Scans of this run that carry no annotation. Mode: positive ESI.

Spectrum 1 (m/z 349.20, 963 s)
331.0858 100
313.0700 16
303.0904 15
285.1201 6
332.0456 6
305.1238 5
289.2798 5
267.1352 4
307.0638 3
287.2294 3
233.2231 3
203.1086 2
295.0215 2
290.9694 2
293.0648 2
271.1349 2
221.1222 2

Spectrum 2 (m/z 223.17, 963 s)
205.0878 100
163.0826 31
177.0220 12
187.0626 10
135.1009 10
181.0777 5
153.0951 5
194.9559 4
149.1299 3
206.0077 3
165.0690 3
139.0705 2
167.0510 2
179.1434 2
108.9220 2

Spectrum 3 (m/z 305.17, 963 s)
287.1461 100
259.1918 17
269.1809 11
245.1693 9
263.1836 6
231.0549 6
277.1369 6
286.2050 5
247.2589 5
273.1046 5
203.1115 4
241.0385 4
261.1590 4
189.0903 3
243.2409 3
251.2276 3
260.1026 2
201.1036 2
173.0669 2
227.1139 2

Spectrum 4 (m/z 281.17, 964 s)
263.0554 100
235.1313 18
245.1359 13
253.1110 10
221.0191 8
239.1079 8
264.2109 6
249.2119 4
207.1365 4
223.2480 3
219.1671 3
267.0925 3
225.0365 3
203.1497 3
161.0474 3
227.2062 2
205.0984 2
236.9696 2
217.1629 2
187.1432 2
236.1715 2
193.1112 2

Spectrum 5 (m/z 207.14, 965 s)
189.0333 100
150.9916 60
165.0336 47
179.0314 23
147.0518 20
148.9923 15
161.0161 13
122.9973 13
110.9723 12
108.8527 12
171.1076 9
94.9296 7
190.0950 7
107.0535 6
137.1192 5
163.0645 4
144.9239 3
121.0975 3
131.0576 2
125.0681 2
163.9839 2
96.8886 2

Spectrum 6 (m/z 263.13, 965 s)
245.0884 100
203.0376 11
217.1291 11
221.0708 6
178.9806 6
207.0452 5
235.0928 5
175.0222 4
227.2056 4
189.1239 4
219.2006 3
246.1655 3
149.1445 2
205.0635 2
161.0205 2
193.0957 2
151.0323 2

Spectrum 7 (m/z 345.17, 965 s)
327.1089 100
299.1202 24
309.1708 16
285.0808 8
281.1194 7
301.1755 7
317.2409 6
326.2671 5
300.1009 5
247.0900 5
328.0072 5
271.2209 5
217.0533 4
287.0799 3
263.0094 3
177.0184 3
283.2093 3
252.8832 3
255.1831 3
245.2940 3
313.2085 3
229.1009 2

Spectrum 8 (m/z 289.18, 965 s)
271.1153 100
243.0852 13
261.1525 11
253.0948 10
229.0821 10
215.2431 5
272.1178 5
247.1794 5
203.2161 5
225.1292 4
231.1843 4
173.0604 4
233.1550 3
227.2836 3
245.2348 3
174.9925 3
213.1469 3
145.0373 3
257.2043 2

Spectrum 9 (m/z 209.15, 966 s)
191.0415 100
180.9710 14
167.1534 12
163.0444 10
149.1171 9
173.1909 7
153.0777 6
176.9265 4
151.1690 4
164.9613 3
121.0125 3
139.0236 3
194.1157 3
135.0747 2
192.0153 2
164.2022 2
94.9421 2
137.0877 2

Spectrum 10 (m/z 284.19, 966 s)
266.1063 100
267.0827 41
247.9810 23
238.2651 16
228.2706 10
256.1409 10
224.1015 9
241.1606 7
239.2055 7
225.1548 6
249.0364 6
108.9664 5
221.1140 5
242.1894 5
269.1746 4
240.1939 4
177.1077 4
222.0687 4
222.9600 4
252.1471 3
95.0956 3
205.9269 3

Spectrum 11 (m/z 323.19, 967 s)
305.0781 100
276.9714 13
287.0620 13
291.0303 7
279.1577 6
263.1654 6
259.1844 6
305.9881 4
249.1088 4
295.2717 4
251.2212 3
323.1945 3
281.2509 3
245.2189 3
183.1549 3
193.0511 3
221.0502 3
237.1451 3
241.2611 2
239.2238 2
243.1356 2
203.1522 2

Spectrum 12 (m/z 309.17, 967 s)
291.1017 100
263.0860 17
273.0599 15
181.9804 15
249.1609 10
281.0375 6
163.0354 6
245.0429 6
265.0696 5
290.1768 5
138.9864 5
292.0134 4
121.0787 4
235.0693 4
267.0094 4
219.2635 3
209.2064 3
277.1018 3
221.1050 3
135.0885 3
251.1866 3
264.0330 3

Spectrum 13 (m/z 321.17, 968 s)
303.1087 100
285.2036 15
275.1475 14
261.1061 6
263.2302 6
293.0990 5
247.0211 5
277.2258 5
304.1060 4
233.1539 4
279.0563 3
290.1818 3
259.1598 3
243.1520 3
257.0520 3
249.1024 3
265.1485 2
228.9751 2

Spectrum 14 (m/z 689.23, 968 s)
671.0577 100
652.9912 41
670.3059 28
561.1840 25
671.5709 25
645.1810 15
672.0731 14
653.6609 11
674.6409 10
643.2862 10
642.7766 9
627.2302 8
656.6587 7
641.2495 7
405.3480 7
411.3871 7
377.2804 6
580.1259 6
625.2367 6
501.0962 6
524.1544 5
609.4022 5

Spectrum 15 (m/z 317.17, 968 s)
299.1017 100
271.0952 19
257.0431 11
281.0449 9
273.0724 6
253.1301 5
275.1984 5
259.0436 5
254.8416 5
239.2031 3
147.1187 3
300.2020 3
287.1984 3
217.0975 3
261.0769 3
214.9249 3
213.1210 3
200.9210 3
173.0940 2
227.1453 2
197.0803 2
191.0642 2

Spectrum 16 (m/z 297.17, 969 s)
279.0703 100
261.1050 21
251.1385 15
237.1772 11
269.1640 8
253.1080 8
280.0227 7
223.1042 6
255.2239 6
239.1915 5
233.0384 5
197.2277 5
235.0978 4
227.1220 4
238.1129 4
278.1441 4
265.1266 4
282.1423 4
195.1306 4
241.1793 3
205.1232 3
201.1683 3

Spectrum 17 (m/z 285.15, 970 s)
267.0287 100
249.0965 22
239.1647 14
257.1021 13
197.0249 13
225.1401 9
205.2316 8
242.9752 6
187.1397 6
211.1142 5
253.0218 5
217.0530 5
203.1436 4
226.9597 4
241.0778 4
221.1244 3
270.1000 3
189.0142 3
199.2007 3
200.9280 3
183.1247 3
233.1015 2

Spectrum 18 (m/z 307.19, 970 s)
289.0965 100
261.0419 16
271.1957 15
275.1613 7
179.0295 7
247.0032 7
290.0439 7
180.0594 6
279.1078 5
251.1026 4
263.1690 4
288.3554 4
249.0190 4
243.2055 4
262.1862 4
253.0328 3
265.0643 3
229.1251 3
233.0126 2
189.0416 2
218.9991 2
173.1498 2

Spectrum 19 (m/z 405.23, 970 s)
387.1848 100
369.0862 24
359.1131 11
388.0754 10
278.0086 9
361.2854 9
345.0406 6
259.1031 6
360.1013 5
343.1711 5
323.1074 5
341.0192 5
351.2731 4
305.1376 4
373.1112 4
263.0182 3
363.3406 2
247.2082 2
331.2128 2
377.0895 2
277.1031 2
386.1225 2

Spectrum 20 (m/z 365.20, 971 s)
347.0841 100
329.0921 21
319.0942 16
305.0774 10
301.2057 10
346.1751 10
320.1355 9
247.1220 8
348.0954 8
311.1602 4
330.0205 4
291.3346 4
287.0384 4
337.1850 4
259.1926 3
321.1817 3
318.1688 3
283.2060 3
277.1082 2
307.1460 2
217.2258 2
323.2684 2

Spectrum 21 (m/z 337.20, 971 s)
319.1181 100
301.1035 15
291.0453 13
293.1544 7
272.9799 6
221.1317 5
319.9950 5
235.0503 5
277.0568 4
275.1203 4
305.0714 4
233.0263 3
292.0621 3
207.1326 3
210.1080 2
310.0008 2
255.1555 2
231.2531 2
261.1700 2
257.1222 2

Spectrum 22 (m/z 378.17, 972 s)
314.1719 100
360.1825 42
313.1975 37
359.1161 20
333.0997 14
361.0379 13
312.1936 12
121.9594 10
332.0489 7
342.1105 6
343.0351 5
315.1454 5
257.0316 4
296.2639 3
341.2418 3
318.3244 2
334.2614 2
233.2299 2
350.2236 2

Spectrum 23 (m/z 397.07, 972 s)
378.9987 100
351.2593 11
252.0496 11
251.1143 9
333.0532 7
360.8203 6
337.1534 5
378.1445 5
269.9735 5
253.0498 5
353.0911 4
315.3030 3
361.3415 3
335.0862 2
189.1204 2
323.2110 2
379.7728 2
355.1563 2

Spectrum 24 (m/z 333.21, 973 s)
315.0989 100
297.0762 21
287.0345 18
273.0021 10
269.0039 6
316.0801 5
289.0964 4
259.0609 4
305.1837 4
275.1424 4
271.1053 3
241.0254 3
291.1582 3
255.1139 3
207.1192 3
234.9909 3
205.0179 2
245.0749 2
279.2249 2

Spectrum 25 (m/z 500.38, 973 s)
483.1221 100
482.1447 64
465.1583 12
454.2976 11
464.1809 9
455.0261 8
373.3138 7
491.1533 6
436.9297 6
456.3131 5
355.9706 4
405.2115 4
348.7877 3
440.2485 3
411.1403 3
351.3918 3
412.9698 3
337.2364 3
342.2829 3
372.1675 3
438.4541 2
252.0035 2

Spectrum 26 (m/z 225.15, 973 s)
207.0784 100
179.1088 10
165.0392 8
197.1206 7
183.1628 6
189.0831 4
181.1317 3
208.0486 3
151.0408 3
155.1342 3
149.1405 2
167.0509 2
124.9417 2
210.0796 2

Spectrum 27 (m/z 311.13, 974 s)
292.9944 100
283.0972 19
265.0145 18
275.1387 15
251.0899 10
236.9595 8
267.0499 7
269.1219 5
294.0526 4
247.1882 4
239.2718 4
187.0940 4
279.0906 4
189.1239 3
265.9615 3
252.8168 3
213.2143 2
292.3598 2
223.1950 2
281.2214 2
233.2451 2

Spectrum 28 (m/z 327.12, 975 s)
281.1157 100
309.0765 85
246.9963 10
220.9889 9
267.0502 7
291.1702 7
263.0494 6
237.0513 5
310.0991 5
235.0486 4
223.0808 4
298.9990 4
283.0722 4
265.2623 3
269.1759 3
249.1690 2
285.1413 2
273.0217 2
229.1558 2

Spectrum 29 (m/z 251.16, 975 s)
233.1026 100
205.1622 24
209.0060 12
215.0570 10
223.0949 9
177.1119 8
191.1652 7
187.1427 6
195.0335 5
206.1855 5
207.1282 5
234.0516 4
179.0550 4
181.1959 4
193.1193 4
189.0828 4
201.0321 3
163.1217 3
145.1185 3
230.2743 3
236.0908 2
232.1652 2

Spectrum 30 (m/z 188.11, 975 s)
145.9900 100
169.9996 49
88.8687 42
114.0162 36
103.9705 19
102.0343 18
131.9552 17
125.9910 16
128.1369 12
160.0735 10
85.9520 5
142.0565 4
147.1129 3
156.0890 3
111.0364 3
109.9468 2
140.0213 2

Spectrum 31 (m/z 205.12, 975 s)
187.0112 100
163.0695 84
177.0559 47
145.0307 26
159.0452 24
94.9158 22
149.1571 11
108.9145 11
161.0752 10
147.0492 8
126.9970 7
169.1653 7
164.0516 5
121.0219 5
134.9215 5
97.0693 4
86.8898 3
118.9450 2
162.1456 2
160.1449 2
176.1928 2
123.0045 2

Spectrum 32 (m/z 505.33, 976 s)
487.0737 100
488.1837 21
469.2212 20
447.4173 15
459.2277 13
461.1821 11
389.1896 9
377.2889 7
443.0974 6
486.4648 6
445.1974 6
477.1614 6
459.9901 5
470.0454 4
451.0189 4
433.1031 4
441.3617 4
427.2631 3
385.0899 3
331.2986 3
455.3911 3
340.9476 3

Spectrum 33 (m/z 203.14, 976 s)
185.0461 100
144.9740 36
157.0672 13
119.0196 9
104.9435 9
143.0320 8
174.9783 7
160.9809 7
132.9518 7
159.0213 6
146.9560 3
92.9856 3

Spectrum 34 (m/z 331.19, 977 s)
313.0649 100
285.0903 16
295.0747 15
303.3570 8
271.0640 7
289.1164 6
287.2162 6
267.2867 6
225.1266 5
230.9315 4
299.1713 3
253.0244 3
275.1048 3
272.9994 3
301.2671 3
257.2823 3
185.1725 2
259.1479 2
176.9622 2
245.1866 2
204.9986 2
221.1686 2

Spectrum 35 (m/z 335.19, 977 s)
317.1414 100
299.1288 14
289.1490 14
261.1613 6
271.1552 5
281.1290 4
307.1762 4
273.1110 4
275.2362 3
207.1897 3
303.2107 3
293.2473 3
257.1423 3
243.1950 3
291.0449 2
232.9367 2
253.2145 2
316.1803 2

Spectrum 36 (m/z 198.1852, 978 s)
73.8933 100
99.9257 33
181.0188 16
116.9878 10
163.0015 3
170.9926 3
72.0040 3
152.9918 3
156.9640 2
184.1529 2

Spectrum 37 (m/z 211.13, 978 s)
193.0949 100
175.0989 33
168.9761 13
98.9561 11
183.0026 11
151.1227 7
165.1189 7
133.1227 5
95.0339 4
155.0980 4
196.0899 4
147.0782 4
101.0069 4
124.1446 4
166.9770 3
150.0146 3
194.0086 3
165.9766 2
153.0454 2
123.0756 2
151.9348 2
127.0699 2

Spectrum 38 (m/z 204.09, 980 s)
186.0243 100
125.9385 46
167.9590 30
137.9859 17
176.0745 8
146.1185 8
144.0111 6
162.1684 6
160.0729 4
158.0783 4
187.0781 4
145.0154 3
104.9521 2
163.0501 2
105.9438 2

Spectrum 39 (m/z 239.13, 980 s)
221.1041 100
197.0874 78
179.1410 45
193.0867 25
203.0876 8
162.9922 8
181.0868 6
108.9182 5
151.1250 5
211.1005 5
176.9978 5
195.2080 4
153.0994 4
204.1574 4
222.2075 3
167.0936 3
82.9733 2
166.0000 2

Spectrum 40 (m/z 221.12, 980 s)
136.9568 100
203.0806 88
160.9585 16
179.0903 15
193.1519 10
165.0522 10
163.0226 8
177.0824 7
206.1337 6
204.2095 6
175.2242 5
148.9589 5
146.9974 4
204.9706 3
159.0641 3
109.0036 3
201.0003 3
120.9972 3
118.9118 2
189.0784 2
150.1635 2

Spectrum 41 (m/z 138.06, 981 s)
95.9698 100
120.0338 57
109.9720 50
94.0623 28
120.8464 10
68.9421 8
117.9621 5
110.9542 4

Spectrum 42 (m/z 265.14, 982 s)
247.0465 100
237.1713 29
219.1246 23
190.9861 17
221.1036 16
194.0746 14
250.1833 11
149.0924 11
247.9913 10
235.2626 10
193.1788 9
209.0526 9
223.2163 9
205.0190 8
207.1280 7
220.1085 6
203.1959 5
179.0852 5
164.9776 5
121.1388 4
200.9764 4
162.9351 4

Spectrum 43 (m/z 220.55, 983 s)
201.9605 100
205.1364 98
203.1681 94
192.0316 67
193.1614 49
165.0651 47
173.9976 45
177.0898 39
206.2451 34
175.0920 30
204.1028 30
179.0273 26
178.0376 23
191.2169 15
142.1554 12
105.9464 12
163.1372 11
148.0044 11
161.9932 11
144.9821 10
105.0342 9
188.1222 9

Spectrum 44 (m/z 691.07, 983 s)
673.1990 100
672.4763 61
671.8707 31
647.0485 20
654.2380 18
563.3649 17
655.1578 17
649.6885 15
644.2848 15
637.0779 15
627.0668 12
574.1326 11
626.0925 10
609.0437 10
424.1891 10
660.6827 10
628.4988 9
513.2231 9
629.3226 9
386.3845 8
349.1029 7
340.4052 7

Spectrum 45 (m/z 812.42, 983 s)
794.1081 100
637.7206 20
666.5206 19
758.4944 17
432.2354 16
776.4163 16
607.1687 14
672.3347 13
795.3389 12
790.0038 12
361.4388 12
489.3127 11
675.0792 11
563.1808 11
684.2933 10
750.1703 10
582.5517 10
449.4251 9
333.2484 8
777.0817 7
748.1286 7
766.3973 7

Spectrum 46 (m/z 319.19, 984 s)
301.2233 100
245.0814 23
275.1913 18
261.1857 15
283.0891 14
191.9141 13
177.1337 13
259.0909 12
231.1646 11
273.2976 11
304.3024 10
277.2279 9
204.1127 8
290.1323 7
300.0521 6
256.9965 6
144.1172 6
211.0823 5
200.9056 5
301.9846 4
274.1631 4
237.2055 4

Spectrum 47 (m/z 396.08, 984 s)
378.1249 100
377.1393 41
333.2243 34
351.2079 30
350.1137 29
379.1176 19
360.1380 16
354.1233 10
232.0091 10
335.1367 9
359.0049 8
353.0128 8
238.1018 6
273.2289 5
283.0679 5
339.1648 5
335.9113 4
369.0687 4
309.0628 4
216.9933 4
293.1291 4
334.3063 4

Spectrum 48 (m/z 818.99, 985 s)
800.0869 100
782.9579 81
804.3290 53
801.2035 42
691.3389 36
736.2312 33
713.3571 31
701.1747 28
466.0123 28
775.2715 26
757.4980 22
601.3337 21
377.1151 21
756.6303 21
736.8419 20
378.8837 19
594.4773 18
669.4294 16
726.0168 16
792.8306 16
798.2416 15
658.1033 15

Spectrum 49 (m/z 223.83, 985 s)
205.1616 100
206.0944 60
173.0174 45
195.0497 26
177.1496 24
181.1246 22
164.9630 21
139.0577 16
163.0140 15
164.0860 14
209.1444 14
149.0464 12
187.1901 11
180.1038 9
207.0317 9
208.0912 8
196.0576 8
182.9158 8
93.0338 7
149.9605 6
84.8746 6
182.1707 5

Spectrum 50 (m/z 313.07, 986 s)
313.0684 100
295.2780 22
285.0325 10
256.9972 7
243.1100 6
269.0292 5
159.1048 4
219.1437 3
294.2354 3
146.8976 3
267.2446 2
286.0663 2
253.0352 2
217.0290 2
270.9722 2
279.0684 2
186.8645 2
269.8662 2
284.2819 2
204.9451 2
293.1637 2
213.0779 2

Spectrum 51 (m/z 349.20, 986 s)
331.1785 100
313.1186 31
303.1986 28
293.2317 22
287.1169 18
330.1807 15
307.1294 15
304.2782 14
285.1183 13
289.1806 11
332.9761 9
269.2969 8
321.1793 7
207.1101 6
332.2245 6
334.2723 5
138.9807 5
216.1805 5
181.0077 5
199.0630 5
302.3076 5
256.9962 5

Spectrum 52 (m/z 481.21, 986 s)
463.1511 100
445.1535 38
462.2640 26
435.1973 17
437.2102 10
464.1633 10
444.2221 9
427.1378 9
436.2716 8
417.0959 8
439.2589 8
419.1502 7
355.0625 6
353.1097 5
374.3572 5
367.2082 4
434.2265 3
400.3977 3
395.4457 3
351.3441 3
215.2194 3
382.9589 3

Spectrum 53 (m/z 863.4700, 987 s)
845.1212 100
827.1664 28
633.2302 23
599.4341 20
735.3265 20
800.9606 17
817.3009 16
809.3755 15
616.4380 14
819.5191 13
539.0222 12
802.4075 11
723.6589 11
831.1285 9
715.1808 9
490.8924 9
333.1482 8
700.0527 8
741.6691 8
539.5331 7
533.3643 7
833.6519 6

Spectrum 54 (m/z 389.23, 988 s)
209.1001 100
181.1066 100
371.1124 68
353.3414 11
193.2230 11
180.0498 10
343.1062 7
165.9637 7
259.1839 6
325.1654 5
179.0893 5
345.1962 5
297.2945 5
372.1864 5
329.1144 4
361.3252 4
344.1375 3
210.0984 2
163.0925 2
331.1505 2
203.2110 2
357.2657 2

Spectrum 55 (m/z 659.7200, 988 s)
641.1688 100
642.0986 55
623.0439 27
623.9152 20
615.1533 19
613.1011 10
626.9388 8
614.1459 6
615.9079 6
326.9933 6
629.3613 6
513.0638 6
595.2430 6
596.1356 6
580.3793 6
605.0878 5
531.3565 5
461.0325 4
412.1694 4
335.0078 4
545.4632 4
566.1087 4

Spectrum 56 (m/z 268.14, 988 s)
250.0997 100
140.0980 53
222.0768 20
211.9141 9
208.0285 9
240.2243 9
123.1138 8
250.9937 8
236.1064 7
94.9998 6
163.9471 6
211.1395 5
206.1537 5
97.9239 4
198.1917 4
165.9469 4
223.8713 4
111.0174 4
238.2402 4
194.0928 4
167.8481 3
127.0083 3

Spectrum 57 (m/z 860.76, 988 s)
842.1887 100
824.7440 36
814.3945 23
816.4372 20
486.3518 18
805.8745 14
796.0574 14
761.2442 13
567.2421 13
789.0227 12
722.5423 12
817.1367 11
788.2295 11
828.1932 10
411.0570 9
806.8112 9
843.1873 8
458.1699 8
815.8875 8
635.2596 8
801.4489 7
527.1556 7

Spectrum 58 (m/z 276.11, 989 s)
234.0180 100
258.0423 79
230.0982 19
259.0509 12
240.1997 9
248.0180 9
261.2361 9
244.0905 9
202.9795 8
232.1557 6
247.0587 6
216.2168 5
202.1499 5
218.1696 5
206.0500 5
214.0929 4
172.0072 4
215.0186 4
217.0474 4
220.0920 4
208.1383 3
201.0874 3

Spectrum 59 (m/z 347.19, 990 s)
329.0548 100
311.2030 20
301.1844 12
305.0160 7
287.0188 7
303.1156 6
219.0931 6
319.0900 5
283.2321 4
273.2660 3
328.1782 3
315.2703 3
285.1930 3
255.1771 3
227.1765 2
175.0744 2
259.2621 2
293.1118 2
249.0757 2
201.1755 2
163.0681 2

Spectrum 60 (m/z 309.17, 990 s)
291.0713 100
231.1133 35
290.1895 15
263.1557 14
273.0573 14
249.0664 12
281.1413 11
177.1289 9
213.2038 8
189.1268 7
245.0269 6
265.2349 6
203.1972 6
267.1830 5
108.9285 4
277.0767 4
292.0895 4
197.2051 4
264.2334 4
262.1788 3
251.0347 3
179.0959 3

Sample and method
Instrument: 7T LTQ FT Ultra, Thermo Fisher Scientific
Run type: pooled QC
Method: reverse phase LC, positive ESI, FT-ICR
Data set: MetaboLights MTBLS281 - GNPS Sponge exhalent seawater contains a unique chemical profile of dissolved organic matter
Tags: Coral reef sea water
